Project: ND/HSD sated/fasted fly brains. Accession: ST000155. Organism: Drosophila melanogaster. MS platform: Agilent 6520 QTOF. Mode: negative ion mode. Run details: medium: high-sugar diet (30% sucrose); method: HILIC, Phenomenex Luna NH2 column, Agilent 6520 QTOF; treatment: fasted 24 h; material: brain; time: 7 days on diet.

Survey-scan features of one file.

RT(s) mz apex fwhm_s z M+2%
1465 156.946 4.6e3 341 - -
1465 192.904 2.4e3 138 - -
1466 154.948 4.8e4 446 - -
1466 210.919 3.8e3 136 - -
1466 214.914 2.3e3 85 - -
1468 257.925 2.7e3 288 - -
1473 136.937 1.1e4 380 - -
1476 173.958 7.4e3 365 - -
1495 535.809 3.1e3 475 - -
1502 294.889 3.3e3 145 - -
1538 536.807 2.6e3 237 - -
1548 174.955 6.9e3 328 - -
1549 194.939 3.2e3 132 - -
1577 552.818 2.7e3 250 - -
1580 172.958 6.6e4 434 - -
1585 536.809 2.2e3 4 - -
1604 214.914 2.2e3 94 - -
1612 233.925 3.6e3 112 - -
1622 258.921 9.3e3 428 - -
1622 475.842 6.7e3 505 - -
1622 440.872 4.7e3 285 - -
1622 552.818 2.5e3 191 - -
1622 577.819 2.4e3 297 - -
1623 518.849 5.2e3 412 1 -
1624 398.863 5.2e3 512 - -
1624 517.851 2.6e3 293 - -
1626 225.011 7.6e3 15 2 -
1626 534.809 7.2e3 476 - -
1626 456.832 6.4e3 470 1 -
1627 352.858 4.9e3 377 - -
1628 336.899 3.3e4 385 1 18
1628 232.925 2.3e4 453 - -
1628 396.865 2.2e4 498 - -
1628 310.902 7.3e3 288 - -
1628 476.840 5.1e3 500 - -
1628 578.816 4.8e3 391 1 -
1629 292.892 1.8e4 292 - -
1629 414.874 5.7e3 433 - -
1629 314.026 5.4e3 9 2 -
1629 370.868 5.2e3 310 1 -
1629 155.947 5.0e3 376 - -
1629 293.891 4.1e3 217 - -
1630 335.902 7.8e3 397 - -
1630 430.835 2.9e3 250 1 -
1631 294.890 3.4e3 44 - -
1631 500.839 2.9e3 289 - -
1631 318.888 2.6e3 274 - -
1632 395.868 5.6e3 441 - -
1632 274.881 4.0e3 233 - -
1632 233.925 3.9e3 142 - -
1633 397.865 7.6e3 454 - -
1633 412.825 4.7e3 490 - -
1638 210.922 3.8e3 125 - -
1641 255.234 3.5e3 13 - -
1641 923.733 3.1e3 11 3 -
1644 695.465 3.5e3 10 1 -
1645 851.418 2.4e3 10 1 -
1647 265.148 2.7e3 19 1 -
1648 248.973 1.1e4 39 - -
1648 697.480 5.0e3 10 1 -
1648 853.434 3.5e3 11 1 -
1649 855.450 2.2e3 12 1 -
1650 255.233 2.4e3 17 1 -
1657 288.909 3.3e3 285 - -
1667 210.923 3.2e3 13 1 -
1683 156.948 2.7e3 9 - -
1700 536.807 2.4e3 237 - -
1703 705.992 2.2e3 80 - -
1704 210.926 4.2e3 91 - -
1705 194.939 2.2e3 59 - -
1710 156.946 3.0e3 79 - -
1712 474.842 1.8e4 524 - -
1712 473.846 4.5e3 479 - -
1717 274.880 2.4e3 70 - -
1718 286.912 5.7e3 361 - -
1791 312.906 2.6e3 116 - -
1807 233.924 2.7e3 82 - -
1820 210.925 3.4e3 153 - -
1823 176.045 2.3e3 134 - -
1825 156.948 2.4e3 9 - -
1895 157.123 3.2e3 346 - -
1898 705.991 2.8e3 199 - -
1922 176.045 2.3e3 181 - -
1952 210.924 2.8e3 150 - -
1952 288.909 2.3e3 119 - -
2082 210.924 3.1e3 10 - -
2120 1040.040 6.7e4 4 1 5
2120 805.985 6.5e4 4 1 2
2120 119.036 2.9e4 4 1 -
2120 999.920 2.5e4 4 1 104
2120 982.993 1.6e4 4 1 5
2120 705.991 7.8e3 4 - -
2120 956.972 5.4e3 4 - -
2120 691.972 5.3e3 4 - -
2120 794.010 3.3e3 4 - -
2120 1031.979 2.4e3 5 - -
2120 1015.982 2.3e3 4 1 -
2125 210.924 2.9e3 70 - -
2145 210.922 2.4e3 12 - -
2158 210.926 2.2e3 7 1 -
